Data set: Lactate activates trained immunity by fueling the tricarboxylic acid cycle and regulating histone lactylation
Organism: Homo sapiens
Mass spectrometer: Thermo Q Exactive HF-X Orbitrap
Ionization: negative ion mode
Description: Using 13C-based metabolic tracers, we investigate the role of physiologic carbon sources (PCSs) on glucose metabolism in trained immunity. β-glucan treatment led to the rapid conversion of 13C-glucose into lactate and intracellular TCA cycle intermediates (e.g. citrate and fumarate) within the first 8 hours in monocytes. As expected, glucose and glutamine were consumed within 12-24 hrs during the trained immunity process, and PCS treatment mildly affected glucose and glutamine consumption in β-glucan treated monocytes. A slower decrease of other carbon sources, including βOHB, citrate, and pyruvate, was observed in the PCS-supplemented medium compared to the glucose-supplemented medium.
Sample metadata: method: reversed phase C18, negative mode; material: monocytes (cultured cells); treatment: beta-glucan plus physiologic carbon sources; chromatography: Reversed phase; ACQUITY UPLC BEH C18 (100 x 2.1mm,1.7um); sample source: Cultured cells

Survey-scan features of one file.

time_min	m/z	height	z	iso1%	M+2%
11.48	778.508	1.5e5	1	49	13
11.48	838.531	1.1e5	1	52	-
11.48	580.496	1.0e5	1	34	9
11.48	836.515	7.2e4	1	49	-
11.48	165.980	7.1e4	1	10	9
11.48	840.502	3.0e4	1	46	-
11.48	603.406	2.5e4	-	-	-
11.48	738.475	2.2e4	1	51	-
11.48	800.492	2.0e4	-	-	-
11.48	754.509	1.9e4	-	-	-
11.48	557.401	1.8e4	-	-	-
11.48	870.554	1.7e4	1	57	-
11.48	371.296	1.6e4	-	-	-
11.48	612.355	1.3e4	-	-	-
11.48	819.505	1.2e4	-	-	-
11.48	467.321	9.8e3	-	-	-
11.50	802.508	1.5e5	1	46	-
11.50	917.545	8.9e4	1	57	18
11.50	593.378	7.3e4	1	31	-
11.50	760.498	7.2e4	-	-	-
11.50	764.495	5.3e4	1	44	-
11.50	812.513	4.2e4	1	54	-
11.50	814.529	3.6e4	1	45	-
11.50	824.550	3.6e4	1	40	-
11.50	703.417	3.3e4	1	37	-
11.50	834.510	2.8e4	1	75	-
11.50	907.539	2.6e4	1	48	-
11.50	798.535	2.2e4	1	46	-
11.50	524.279	1.9e4	-	-	-
11.50	858.556	1.8e4	1	66	-
11.50	795.524	1.6e4	-	-	-
11.50	866.526	1.4e4	1	63	-
11.50	367.359	1.3e4	-	-	-
11.50	912.573	1.3e4	-	-	-
11.50	742.543	1.2e4	1	42	-
11.50	904.575	1.1e4	1	66	-
11.50	730.507	1.1e4	-	-	-
11.50	749.518	9.8e3	-	-	-
11.50	868.540	8.7e3	-	-	-
11.50	103.004	8.2e3	-	-	-
11.50	850.530	8.2e3	-	-	-
11.50	127.077	8.1e3	-	-	-
11.52	311.296	1.9e5	1	18	-
11.52	890.561	1.2e5	1	59	19
11.52	479.321	1.0e5	-	-	-
11.52	570.468	9.3e4	1	35	27
11.52	949.528	8.6e4	1	55	-
11.52	761.502	6.5e4	1	35	-
11.52	745.506	5.8e4	1	50	-
11.52	681.513	5.4e4	1	44	33
11.52	494.362	5.3e4	-	-	-
11.52	492.347	4.2e4	-	-	-
11.52	100.934	4.1e4	-	-	-
11.52	325.185	3.8e4	-	-	-
11.52	311.169	3.7e4	-	-	-
11.52	126.905	3.5e4	-	-	-
11.52	115.921	3.2e4	-	-	-
11.52	861.520	3.2e4	1	46	-
11.52	832.554	2.8e4	1	48	-
11.52	265.148	2.5e4	-	-	-
11.52	124.008	2.3e4	-	-	-
11.52	474.258	2.1e4	2	72	-
11.52	695.528	2.1e4	1	51	-
11.52	894.592	1.9e4	1	45	-
11.52	85.951	1.9e4	-	-	-
11.52	297.153	1.8e4	-	-	-
11.52	381.260	1.8e4	-	-	-
11.52	819.525	1.7e4	-	-	-
11.52	597.486	1.7e4	-	-	-
11.52	367.245	1.7e4	-	-	-
11.52	785.502	1.3e4	-	-	-
11.52	130.945	1.1e4	-	-	-
11.52	640.547	1.1e4	-	-	-
11.52	269.132	1.1e4	-	-	-
11.52	864.546	1.1e4	-	-	-
11.52	733.522	1.1e4	-	-	-
11.52	122.907	1.1e4	-	-	-
11.52	873.520	1.0e4	-	-	-
11.52	165.020	9.1e3	-	-	-
11.52	481.315	8.4e3	-	-	-
11.52	876.545	8.4e3	-	-	-
11.52	94.981	7.9e3	-	-	-
11.56	833.523	1.5e5	1	41	14
11.56	462.258	1.0e5	2	46	-
11.56	191.020	2.7e4	-	-	-
11.56	786.512	1.3e4	-	-	-
11.56	794.538	8.8e3	-	-	-
11.56	859.504	8.1e3	-	-	-
11.56	846.535	7.9e3	-	-	-
11.58	631.395	6.5e4	1	35	33
11.58	490.358	5.2e4	-	-	-
11.58	588.432	2.6e4	-	-	-
11.58	641.423	1.8e4	-	-	-
11.58	595.416	1.8e4	-	-	-
11.58	832.518	1.7e4	-	-	-
11.58	231.932	1.4e4	-	-	-
11.58	708.531	1.4e4	-	-	-
11.58	947.510	1.4e4	-	-	-
11.58	877.549	8.2e3	-	-	-
11.60	769.508	9.4e4	1	45	-
